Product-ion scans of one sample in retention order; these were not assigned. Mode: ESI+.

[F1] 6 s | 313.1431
58.070:1 59.062:5 65.043:2 91.055:69 118.086:2 119.093:6 147.122:3 149.023:100 192.887:3 204.121:3 205.084:21 295.211:3 296.218:3 313.139:14

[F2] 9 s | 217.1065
54.988:1 55.056:5 55.062:1 59.057:2 83.049:8 83.063:1 85.942:2 98.964:2 98.977:8 101.061:3 101.079:1 111.043:15 113.058:1 114.914:1 115.963:8 116.949:2 133.977:6 155.069:28 157.017:4 158.014:4 158.030:1 171.081:1 173.080:36 174.943:2 175.986:25 200.103:1 217.106:100

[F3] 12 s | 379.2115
113.136:10 121.027:5 121.102:7 135.115:6 148.899:5 149.024:29 154.931:13 172.942:16 195.038:9 196.941:21 214.955:100 214.987:5 215.177:11 217.015:5 232.965:24 233.186:19 250.083:6 251.203:21 252.971:5 256.964:27 257.002:15 258.954:26 258.979:8 261.149:6 274.887:5 274.975:12 275.005:9 280.094:7 280.223:12 293.859:6 308.225:15 318.959:8 319.008:15 326.233:62 344.238:29 362.254:82

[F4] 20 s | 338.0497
71.034:21 73.031:5 88.059:16 90.055:3 105.083:4 107.082:1 124.034:1 141.058:2 177.033:97 179.030:100 194.059:2 196.055:2 230.033:3 232.029:4 283.033:5 285.030:16 287.016:2

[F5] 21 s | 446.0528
71.038:5 73.036:1 88.064:9 90.061:4 105.092:2 107.086:2 124.040:1 126.038:1 177.043:69 179.040:100 181.037:22 194.072:4 196.065:7 198.064:2 230.045:7 232.043:13 234.041:5 283.048:15 285.046:57 287.043:37 289.041:2 336.057:6 338.049:43 339.062:1 340.048:46 342.042:3 342.055:1 389.063:3 391.055:5 393.050:5 406.300:2 429.233:2 437.277:4 442.056:3 444.051:2 446.048:6

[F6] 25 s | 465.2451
112.895:1 120.966:1 136.939:10 202.969:3 218.943:6 268.833:1 284.972:5 300.946:16 316.920:1 367.022:1 382.950:2 463.741:1 465.246:100

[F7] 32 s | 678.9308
89.060:2 131.106:1 133.089:1 205.148:1 235.151:2 293.124:1 425.126:10 425.145:12 425.162:2 426.139:3 453.165:4 581.350:1 630.354:2 630.375:14 670.417:7 678.933:100

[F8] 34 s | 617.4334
57.071:1 59.052:2 89.060:1 101.096:2 103.073:1 117.095:2 133.083:4 145.122:2 145.130:1 147.097:3 159.141:3 177.112:6 191.128:2 203.136:4 203.163:2 205.146:1 221.136:1 231.125:2 231.155:2 231.179:1 271.699:1 296.204:1 299.148:2 339.240:1 409.165:5 425.130:16 425.155:1 437.183:1 453.171:15 544.376:1 557.162:3 588.397:3 600.445:2 608.912:8 617.432:100

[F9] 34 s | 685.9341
73.068:2 89.058:4 101.095:2 133.089:2 415.208:17 425.133:8 453.162:44 454.173:9 685.940:100

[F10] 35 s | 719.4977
119.085:5 120.085:2 131.108:2 147.103:5 191.131:5 415.214:7 416.210:6 425.122:11 425.138:24 432.243:3 437.196:12 453.166:100 454.165:3 454.183:7 455.166:40 473.269:3 670.936:2 670.954:4 710.979:4 719.494:54

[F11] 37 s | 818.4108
105.069:1 119.086:11 135.081:3 267.122:2 281.137:5 295.116:1 387.179:22 397.202:1 404.207:12 415.211:100 432.238:46 818.404:19

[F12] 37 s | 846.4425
119.086:13 135.080:4 281.138:10 295.117:2 397.201:2 413.886:1 415.210:100 432.237:40 846.440:14

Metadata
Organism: Homo sapiens
Material: serum
Clinical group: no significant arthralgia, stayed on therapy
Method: positive mode
Time: baseline
Treatment: before aromatase inhibitor therapy
Data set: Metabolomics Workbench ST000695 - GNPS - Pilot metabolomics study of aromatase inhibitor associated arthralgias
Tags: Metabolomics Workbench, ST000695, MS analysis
